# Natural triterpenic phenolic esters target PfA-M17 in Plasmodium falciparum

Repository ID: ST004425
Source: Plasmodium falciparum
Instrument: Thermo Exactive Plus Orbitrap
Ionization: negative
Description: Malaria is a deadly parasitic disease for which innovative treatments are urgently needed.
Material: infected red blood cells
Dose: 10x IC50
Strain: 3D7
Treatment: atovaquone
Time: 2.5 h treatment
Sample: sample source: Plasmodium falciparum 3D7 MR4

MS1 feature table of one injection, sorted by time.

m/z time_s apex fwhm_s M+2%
316.227 1279 4.0e5 10 -
526.457 1280 2.2e6 8 -
474.394 1280 1.3e6 6 -
346.239 1280 1.2e6 8 -
518.401 1280 5.7e5 6 -
378.336 1280 4.2e5 8 -
519.397 1280 1.1e6 7 -
827.754 1281 8.2e5 5 -
837.701 1281 7.6e5 5 18
439.353 1281 7.2e5 7 -
306.243 1281 6.0e5 6 -
423.321 1281 3.7e6 7 -
412.317 1281 1.1e6 5 -
373.261 1281 7.6e5 8 -
339.199 1281 5.4e5 8 -
542.452 1281 3.9e5 24 -
495.342 1282 1.8e6 6 -
398.309 1282 1.2e6 9 -
472.382 1282 7.0e5 10 -
405.311 1282 5.1e5 10 -
507.378 1282 4.2e5 8 -
640.524 1284 3.9e5 9 -
769.675 1284 2.6e6 5 12
401.337 1285 1.2e6 12 -
339.300 1285 1.1e6 8 -
582.446 1285 3.6e6 6 6
399.321 1285 2.5e6 7 -
418.289 1285 8.8e5 6 -
424.352 1285 5.3e5 6 -
639.540 1285 3.7e5 4 -
473.321 1286 1.1e6 5 -
445.326 1286 7.5e5 7 -
515.404 1286 5.8e5 5 -
497.394 1286 4.7e5 6 -
529.383 1286 4.5e5 6 -
360.274 1286 4.5e5 6 -
286.237 1286 1.3e6 6 -
297.253 1286 8.3e5 5 -
642.540 1286 6.5e5 4 -
711.597 1286 4.7e5 4 -
459.342 1286 4.4e5 6 -
295.238 1286 4.1e5 5 -
481.363 1287 1.0e6 12 -
349.248 1287 4.8e5 6 -
336.253 1287 4.2e5 11 -
346.258 1288 6.3e5 7 -
383.290 1289 9.5e5 8 -
427.373 1289 8.2e5 3 -
423.358 1289 6.7e5 6 -
427.401 1289 6.6e5 8 -
851.753 1290 4.8e5 4 -
492.404 1290 4.7e5 14 -
855.784 1290 3.5e6 4 15
488.410 1290 3.1e6 5 -
411.358 1290 2.8e6 8 -
839.753 1290 9.1e5 6 -
503.422 1290 6.2e5 5 -
386.290 1290 5.9e5 12 -
459.334 1290 5.5e5 5 26
479.383 1290 4.4e5 10 -
509.392 1290 4.1e5 6 -
533.412 1291 2.3e6 6 -
532.416 1291 1.2e6 6 -
823.759 1291 4.9e5 5 -
384.253 1291 7.1e5 5 -
370.258 1291 4.8e5 6 -
460.353 1291 4.0e5 7 -
272.222 1292 1.1e6 5 -
471.342 1292 8.0e5 7 -
447.334 1293 1.4e6 10 22
373.269 1293 1.2e6 5 10
269.247 1293 4.7e5 8 -
338.269 1294 1.1e6 6 -
266.211 1294 6.7e5 6 -
471.378 1294 2.5e6 8 4
379.295 1295 7.4e5 8 -
397.342 1295 8.5e5 6 -
459.306 1295 5.8e5 6 -
469.436 1296 4.8e5 8 -
337.285 1297 2.0e6 6 -
475.391 1297 3.6e6 5 4
526.457 1297 2.4e6 12 6
519.397 1297 1.3e6 5 -
474.394 1297 9.3e5 5 -
518.401 1297 6.3e5 5 -
462.369 1297 5.7e5 5 -
827.754 1297 4.4e5 4 -
423.358 1298 1.2e6 5 -
435.321 1298 9.1e5 6 -
459.334 1298 9.1e5 5 27
403.316 1298 4.4e5 35 -
455.420 1298 1.9e6 5 -
324.253 1300 2.8e6 5 -
334.238 1300 1.7e6 5 -
468.379 1300 1.4e6 7 -
408.358 1300 5.5e5 7 -
444.335 1300 5.3e5 7 32
498.389 1301 6.4e5 5 -
421.378 1301 4.3e5 7 -
372.311 1301 4.0e5 6 -
